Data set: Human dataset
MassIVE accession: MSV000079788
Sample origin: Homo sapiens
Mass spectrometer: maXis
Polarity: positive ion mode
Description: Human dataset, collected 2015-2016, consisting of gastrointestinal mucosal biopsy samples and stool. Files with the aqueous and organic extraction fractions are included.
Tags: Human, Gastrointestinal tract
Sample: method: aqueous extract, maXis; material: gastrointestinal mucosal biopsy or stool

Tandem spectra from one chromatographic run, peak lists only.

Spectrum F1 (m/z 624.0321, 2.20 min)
624.032 2
622.029 100
558.015 3
540.004 12
477.987 5
475.992 3
455.985 2
393.970 3

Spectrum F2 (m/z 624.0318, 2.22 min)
622.029 100
558.014 4
540.005 11
477.988 5
475.992 3
455.985 3
413.975 2
393.968 3

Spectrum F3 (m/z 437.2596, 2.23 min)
425.210 15
400.236 22
399.234 100
376.217 19
371.242 18
329.180 21
313.237 15
311.164 34
269.783 16
258.138 18
253.164 43
244.163 15
211.157 23
201.120 23
198.029 18
178.085 15
173.126 36
159.988 16
157.110 20
129.102 46
127.087 16
112.084 25

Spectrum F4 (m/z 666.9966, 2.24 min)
635.984 8
627.401 8
623.026 31
622.026 100
621.929 9
602.027 12
582.020 9
576.832 7
565.403 8
564.595 8
540.005 10
477.990 16
475.975 8
455.985 8
393.958 9
384.208 7
359.085 8
357.215 9
346.096 9
322.031 8
313.904 8
161.026 8

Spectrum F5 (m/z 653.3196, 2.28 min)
653.317 100
482.949 11
478.178 10
474.001 11
451.773 13
411.155 11
360.153 11
350.867 11
311.166 11
277.115 12
269.085 13
260.137 10
259.140 11
259.107 10
249.042 11
235.144 11
231.112 13
208.121 15
179.997 13
136.059 15
120.077 27
115.083 13

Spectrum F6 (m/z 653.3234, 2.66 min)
653.322 100
635.308 9
517.234 6
461.199 9
378.167 6
361.156 8
360.186 10
360.154 8
350.170 6
342.183 5
332.159 11
278.114 7
277.116 5
259.140 13
259.105 15
231.112 7
221.126 5
198.117 6
175.120 16
158.093 7
121.082 5
120.080 28

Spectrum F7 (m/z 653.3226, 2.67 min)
653.323 100
635.307 9
609.297 6
507.258 5
378.167 5
324.171 4
314.142 5
298.160 7
277.116 5
259.139 15
259.107 12
241.132 6
231.112 5
221.130 5
203.104 6
198.126 6
175.117 18
158.092 6
144.077 7
129.100 5
120.079 15
112.056 6

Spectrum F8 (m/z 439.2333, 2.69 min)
353.173 18
309.159 13
298.142 13
292.091 17
234.143 39
233.166 14
231.062 15
226.122 17
212.103 24
209.093 13
201.123 27
187.103 19
184.106 17
173.094 12
169.094 19
159.112 100
147.113 16
143.116 15
136.074 14
130.085 15
129.103 21
110.069 13

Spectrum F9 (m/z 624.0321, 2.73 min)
624.031 2
622.029 100
558.015 4
540.005 12
477.987 5
475.992 2
455.986 2
393.969 3

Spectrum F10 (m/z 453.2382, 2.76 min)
341.197 32
302.203 20
280.125 20
258.105 21
253.089 24
242.123 20
235.116 53
226.125 22
214.116 32
212.115 25
195.088 27
187.071 20
186.124 28
185.125 50
183.147 35
169.097 22
166.065 41
164.118 26
129.101 100
120.075 25
111.077 23
110.069 88

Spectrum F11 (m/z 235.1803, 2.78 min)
235.180 100
219.867 11
219.113 15
219.022 12
217.115 13
191.081 15
174.987 15
171.914 12
162.087 14
147.102 11
147.032 12
136.869 14
135.098 20
134.098 22
132.082 27
130.090 11
125.990 10
123.086 13
121.082 12
120.081 12
97.989 10
86.092 13

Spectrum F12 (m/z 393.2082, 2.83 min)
393.208 100
359.130 2
355.223 1
329.177 2
328.160 1
327.160 2
309.147 2
307.138 2
254.032 1
243.085 2
232.080 1
226.099 1
209.100 2
201.121 2
198.061 2
197.094 2
175.117 1
166.059 2
136.061 15
129.062 1
120.079 2
98.987 1

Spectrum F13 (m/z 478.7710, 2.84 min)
453.291 27
414.896 21
412.218 22
387.241 21
369.185 21
325.232 34
325.185 35
280.162 24
256.121 20
228.172 30
228.136 22
226.119 100
218.120 22
217.118 78
205.097 22
199.107 32
198.126 25
136.076 31
129.100 48
129.066 28
126.059 35
120.080 24

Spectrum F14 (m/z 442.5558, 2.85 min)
369.180 20
364.154 15
353.171 18
301.122 15
282.138 18
257.136 18
221.099 14
208.066 20
207.107 15
201.089 18
195.081 14
194.083 15
187.084 14
187.067 16
185.087 15
152.054 27
147.110 17
136.062 24
129.100 44
112.085 14
111.076 14
110.071 100

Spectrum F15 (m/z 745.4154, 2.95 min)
745.415 100
700.418 7
664.074 9
626.157 8
622.035 8
617.355 9
588.323 9
536.782 8
506.544 7
443.831 11
421.122 7
382.212 9
343.185 7
337.103 7
303.167 7
253.165 22
243.133 9
239.150 8
212.154 7
185.095 8
180.139 7
137.068 9

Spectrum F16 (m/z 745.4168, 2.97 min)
745.414 100
729.381 10
705.981 17
617.354 13
525.977 7
482.272 8
470.301 11
435.698 7
422.915 8
400.236 8
399.233 13
396.251 7
356.052 8
294.062 7
265.131 8
253.166 13
243.046 8
235.071 8
225.123 10
157.062 7
153.116 9
147.080 10

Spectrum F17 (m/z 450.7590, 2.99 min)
314.182 18
297.155 35
276.173 17
275.171 28
246.096 17
229.117 34
228.133 22
226.118 22
215.101 34
210.121 16
201.122 45
200.137 48
187.105 25
169.096 27
158.093 35
157.095 17
152.053 25
147.074 28
136.074 36
130.104 16
129.101 100
110.070 69

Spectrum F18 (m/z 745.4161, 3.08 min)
745.416 100
705.988 8
617.357 8
602.011 6
597.349 7
574.133 6
554.809 7
530.262 6
503.729 6
498.745 6
486.260 8
356.189 6
341.680 6
277.103 6
258.146 8
253.165 16
240.129 10
200.870 6
187.145 6
183.115 6
129.102 10
127.049 6

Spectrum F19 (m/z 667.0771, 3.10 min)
665.371 15
622.028 100
614.834 14
602.024 17
600.832 14
541.236 15
477.985 16
368.116 26
325.221 14
310.098 15
258.142 17
253.094 15
244.089 15
242.180 44
216.095 15
215.147 18
173.127 43
148.058 47
136.064 22
130.105 16
129.101 99
110.071 22

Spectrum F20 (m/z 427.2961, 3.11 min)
357.249 56
338.148 23
231.112 23
228.171 44
226.117 26
219.117 24
217.138 29
211.141 24
184.069 27
183.149 24
173.126 69
173.093 36
169.136 23
157.099 23
143.116 66
138.066 23
137.078 30
136.074 36
129.101 100
127.084 32
120.078 31
110.072 52

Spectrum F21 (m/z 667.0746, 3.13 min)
659.306 11
622.025 54
505.172 13
481.202 13
368.121 16
343.230 12
275.125 13
261.142 13
258.102 12
253.091 24
244.090 12
242.184 25
216.099 12
201.123 25
187.142 15
174.132 12
173.128 70
155.116 13
148.059 37
129.102 100
113.104 12
110.071 47

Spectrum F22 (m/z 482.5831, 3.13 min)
403.232 21
290.145 15
273.119 22
268.158 13
240.168 31
240.135 17
226.117 20
212.101 16
209.090 31
202.118 13
198.122 15
197.126 13
175.119 34
155.083 14
141.104 15
136.074 13
129.101 69
127.087 14
121.085 14
120.079 100
110.070 38
103.052 20

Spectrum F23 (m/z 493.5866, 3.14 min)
283.135 20
268.145 20
251.099 17
238.116 20
234.144 21
227.101 20
226.148 18
226.118 39
175.116 20
173.126 28
162.084 17
159.114 25
159.092 18
159.014 17
145.063 23
141.063 20
137.079 20
136.074 100
129.102 34
120.082 34
112.087 20
110.071 37

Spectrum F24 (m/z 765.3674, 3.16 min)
765.369 100
745.373 11
716.339 11
715.832 22
652.306 22
651.806 29
488.278 12
437.227 13
436.230 40
408.231 18
366.191 12
365.192 55
337.196 66
337.161 11
266.123 18
238.128 12
209.103 25
181.107 33
175.117 29
157.098 13
136.077 11
110.071 58

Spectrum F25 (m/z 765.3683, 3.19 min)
765.368 100
695.972 19
687.829 21
652.804 16
652.304 16
651.805 29
622.292 16
488.280 14
436.228 52
408.230 14
366.190 22
365.192 56
338.201 19
337.195 62
337.157 22
266.122 31
209.102 57
192.074 14
181.107 50
175.117 41
164.115 17
110.071 89

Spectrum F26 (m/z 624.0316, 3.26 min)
624.033 2
622.029 100
558.014 5
540.005 12
477.988 5
475.992 3
455.986 3
413.976 2
393.969 3

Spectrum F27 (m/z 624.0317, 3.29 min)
624.032 2
622.029 100
558.014 4
540.005 11
477.988 4
475.992 2
455.986 2
393.969 3

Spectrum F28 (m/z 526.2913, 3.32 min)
521.306 22
427.242 24
412.215 20
400.709 21
389.161 28
290.096 30
244.165 76
226.155 24
221.093 20
207.148 22
201.133 25
197.162 44
189.085 34
187.106 30
159.086 26
157.062 21
147.111 50
147.076 25
136.073 21
130.085 28
129.102 100
110.071 26

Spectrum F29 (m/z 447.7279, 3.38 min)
430.206 14
371.207 14
295.177 15
253.138 15
243.146 18
207.110 22
205.060 15
200.141 18
191.083 14
187.144 17
186.123 41
183.112 17
182.043 14
171.074 19
169.095 15
157.096 16
150.056 22
141.101 16
136.076 19
129.101 67
120.080 100
110.072 15

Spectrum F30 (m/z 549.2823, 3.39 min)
380.183 88
343.193 28
337.110 25
328.123 28
283.126 41
240.136 26
231.098 39
212.103 25
205.095 25
201.120 29
201.085 32
199.106 52
171.112 81
167.078 32
159.111 100
159.090 34
143.116 49
143.082 25
136.073 66
129.100 60
120.080 69
110.071 30

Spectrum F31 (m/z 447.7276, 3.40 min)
333.190 24
300.170 20
228.129 17
226.118 16
208.108 19
205.062 26
191.116 16
191.083 16
187.144 16
186.122 33
183.111 17
182.041 19
159.095 16
155.117 22
155.079 16
150.057 37
141.101 17
136.074 16
129.102 68
120.080 100
104.051 26
103.056 16

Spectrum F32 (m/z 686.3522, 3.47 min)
655.299 19
602.024 32
540.018 22
466.237 23
355.189 39
318.171 17
231.098 46
230.112 26
219.133 46
211.146 50
203.102 100
199.105 40
185.089 23
183.174 18
183.147 100
172.075 20
169.097 29
159.070 18
151.045 18
129.102 39
110.070 28
102.053 29

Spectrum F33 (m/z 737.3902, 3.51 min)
737.391 42
587.223 8
514.306 7
513.301 14
506.165 7
488.165 9
415.233 11
414.232 43
400.218 10
396.223 18
389.170 8
386.237 8
357.248 13
301.149 20
283.140 24
245.169 11
244.164 100
226.154 21
196.110 7
186.125 10
147.112 12
129.101 55

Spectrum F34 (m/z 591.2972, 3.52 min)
532.283 3
428.212 3
363.702 3
325.012 4
308.998 35
308.004 14
307.001 100
226.154 4
207.111 4
201.122 3
195.110 6
189.111 4
185.127 3
183.152 5
175.117 5
159.112 3
159.091 4
157.128 3
143.115 4
136.075 4
129.102 5
112.086 3

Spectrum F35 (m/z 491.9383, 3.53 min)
415.239 9
414.239 25
396.228 18
370.176 12
357.253 11
301.155 18
290.101 18
283.143 22
272.091 15
245.171 12
244.168 100
226.157 13
199.072 9
189.090 9
187.111 19
186.126 14
185.167 9
157.062 16
153.105 9
147.114 24
130.088 9
129.103 63

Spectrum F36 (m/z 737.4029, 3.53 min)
737.403 35
718.334 8
605.246 10
514.311 12
513.309 30
506.180 8
485.312 7
456.322 9
414.240 57
396.227 22
386.244 9
357.254 18
304.115 9
301.155 25
283.142 28
245.171 16
244.169 100
226.157 17
217.084 8
186.126 14
147.113 15
129.104 71

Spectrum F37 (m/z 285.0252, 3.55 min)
184.076 2
158.009 4
157.016 5
156.014 94
132.015 4
130.018 15
109.049 6
108.046 100
92.051 18

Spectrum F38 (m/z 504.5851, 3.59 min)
424.217 19
310.176 19
282.106 10
261.089 11
250.118 11
247.072 11
245.075 29
233.094 15
230.149 26
227.065 16
226.117 11
219.079 38
217.080 14
199.071 24
171.075 30
147.112 15
136.075 29
130.086 14
129.102 100
114.053 11
104.053 20
102.054 33

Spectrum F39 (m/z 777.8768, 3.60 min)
777.870 53
769.369 100
768.871 55
759.409 93
532.282 51
527.217 36
458.185 59
430.200 42
375.166 35
374.168 45
357.139 46
356.155 61
339.126 48
329.145 52
303.126 40
286.107 56
285.120 54
216.096 86
199.071 56
185.091 35
171.076 51
129.101 56

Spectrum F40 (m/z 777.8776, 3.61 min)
769.390 41
768.873 65
760.412 30
759.403 46
702.392 29
544.236 29
532.285 39
475.258 35
458.184 68
440.183 35
439.185 32
357.141 47
356.155 33
329.143 28
303.128 43
285.121 31
259.106 30
216.097 56
175.118 69
171.076 45
170.089 37
129.102 100

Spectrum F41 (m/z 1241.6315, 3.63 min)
1241.627 84
1238.545 8
1236.614 7
993.513 7
881.468 9
830.899 9
619.298 9
585.247 10
491.211 10
473.195 7
415.171 10
386.165 8
373.165 13
355.161 10
258.106 9
245.129 8
244.127 45
240.136 15
227.118 10
226.117 35
130.107 11
129.102 100

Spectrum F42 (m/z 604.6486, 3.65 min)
479.302 15
353.179 15
351.201 25
323.172 18
292.092 15
251.102 17
223.106 40
216.135 22
213.091 18
204.135 19
201.119 17
198.124 19
187.108 17
186.121 23
173.093 16
169.096 21
159.113 29
137.078 30
136.075 100
129.102 45
120.083 18
116.071 16

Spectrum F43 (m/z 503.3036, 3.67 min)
377.165 21
325.193 21
269.129 23
268.151 22
247.133 26
235.119 23
226.153 24
212.104 51
203.096 23
201.123 24
195.074 24
190.096 23
187.113 22
185.089 22
173.129 22
167.082 27
155.079 46
136.073 25
132.099 21
129.101 37
120.080 36
110.071 100

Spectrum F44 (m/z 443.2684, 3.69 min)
432.245 25
382.205 22
327.201 23
311.170 30
262.138 54
242.186 37
228.135 33
212.102 40
201.123 16
195.076 19
194.090 24
185.091 26
184.105 38
173.127 42
171.112 32
157.098 28
155.116 17
147.111 23
143.117 46
140.070 47
130.086 22
129.102 100

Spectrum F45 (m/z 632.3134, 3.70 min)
585.242 30
466.776 34
436.205 21
309.116 22
240.133 26
226.116 21
223.108 36
215.137 24
214.086 21
213.084 26
201.120 22
197.130 31
187.076 25
185.094 23
169.132 28
155.081 29
143.119 21
136.075 72
129.100 100
120.079 38
119.049 31
110.070 29

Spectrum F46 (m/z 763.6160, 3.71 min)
739.437 36
682.892 49
682.386 40
640.762 49
551.170 49
440.141 55
422.129 80
412.144 71
354.112 35
353.110 50
275.120 52
235.116 50
231.123 41
227.065 94
186.089 40
183.149 34
169.096 92
157.061 34
141.100 35
136.075 39
129.100 64
110.071 100

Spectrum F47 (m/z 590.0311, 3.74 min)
510.281 42
337.147 25
240.165 19
240.132 34
231.109 19
230.078 25
215.140 20
213.086 21
211.140 25
205.095 19
202.082 18
199.110 20
195.113 20
195.040 24
185.055 28
183.147 35
171.115 22
141.067 21
136.072 18
129.102 75
120.080 100
110.070 34

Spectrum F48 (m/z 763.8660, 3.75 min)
761.909 23
739.955 28
739.434 31
677.964 43
639.381 52
549.329 31
428.036 24
422.126 41
395.132 29
394.136 24
373.180 25
261.118 25
231.122 29
227.063 23
201.121 32
182.093 26
171.076 30
169.133 25
141.101 30
136.075 44
130.107 29
129.101 100

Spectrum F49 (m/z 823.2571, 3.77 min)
757.316 6
592.313 6
569.255 11
530.190 12
401.146 8
350.132 10
327.200 12
300.156 6
244.128 26
240.133 8
230.148 9
226.118 47
213.086 20
209.090 10
199.108 8
187.143 6
185.092 9
171.111 7
129.102 100
120.080 12
114.054 6
102.056 8

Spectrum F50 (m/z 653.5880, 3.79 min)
635.253 21
377.171 21
286.141 24
267.104 20
252.091 18
247.141 21
242.187 35
240.129 18
230.113 20
226.151 37
226.122 25
219.146 20
199.072 19
198.120 22
173.091 24
159.071 22
143.116 28
136.077 34
130.103 23
129.101 100
120.079 49
110.072 42

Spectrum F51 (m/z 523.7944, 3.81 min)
260.191 28
230.148 21
227.102 22
226.150 39
215.136 28
213.085 19
212.142 22
212.102 20
187.106 28
186.122 24
170.057 21
169.134 20
165.102 19
157.059 19
156.078 19
155.084 19
147.113 28
136.075 76
129.101 100
120.079 97
110.073 25
101.072 19

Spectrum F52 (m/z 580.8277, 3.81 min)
357.220 31
262.138 87
251.148 72
251.104 37
226.117 57
225.123 31
224.162 38
223.154 74
215.136 36
201.094 27
199.108 29
186.121 32
178.134 36
175.114 29
173.129 35
169.096 32
147.112 72
141.100 35
130.086 55
129.101 92
120.081 53
110.070 100

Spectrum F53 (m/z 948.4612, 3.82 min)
815.366 5
486.217 5
388.154 12
387.150 56
369.136 6
357.172 5
317.116 14
316.113 100
301.149 22
298.103 7
288.119 26
286.103 11
258.141 7
258.106 11
245.075 23
227.066 35
217.081 11
199.068 6
187.071 16
133.059 10
129.101 13
115.085 5

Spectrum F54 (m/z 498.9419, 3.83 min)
351.214 27
350.219 44
290.160 24
251.153 29
240.131 40
237.135 30
229.113 32
223.156 24
220.110 38
201.124 31
199.106 24
183.112 27
175.119 27
166.059 30
157.129 25
136.073 54
132.104 30
129.102 48
120.083 37
115.049 24
110.071 100
101.072 35

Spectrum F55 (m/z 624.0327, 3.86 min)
624.033 2
622.029 100
558.014 4
540.004 12
477.988 4
475.991 3
455.986 2
393.969 3

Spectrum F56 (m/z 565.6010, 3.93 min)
409.207 19
405.211 10
344.125 13
318.111 11
262.138 27
258.145 12
244.130 13
240.132 36
227.102 14
226.116 22
215.139 13
213.086 33
197.126 10
189.084 10
185.091 11
171.073 10
147.113 19
130.104 11
130.085 10
129.102 100
120.079 23
102.055 13

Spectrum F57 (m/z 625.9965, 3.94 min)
624.031 33
623.030 100
622.024 21
559.020 7
541.008 13
540.004 8
478.990 6
477.988 8
475.988 6
469.258 4
393.968 4
393.220 10
365.227 5
298.137 5
280.139 27
262.131 11
209.102 7
169.097 9
141.103 5
129.102 5
120.080 8
110.071 19

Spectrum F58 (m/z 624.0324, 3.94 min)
622.029 100
558.014 4
540.005 10
477.987 4
475.991 3
455.986 2
393.969 3

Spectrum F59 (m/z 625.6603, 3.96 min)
624.031 17
623.031 100
622.027 52
559.020 3
558.015 4
541.008 11
540.002 10
478.990 3
477.989 6
476.994 3
475.989 3
415.972 3
413.976 5
393.971 4
351.960 2
331.955 3
289.941 2
280.139 11
209.103 2
169.097 3
120.080 3
110.071 5

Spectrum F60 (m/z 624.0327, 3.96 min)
624.032 2
622.029 100
558.016 4
540.005 11
477.988 5
475.993 3
455.986 2
413.975 2
393.969 3
331.952 2
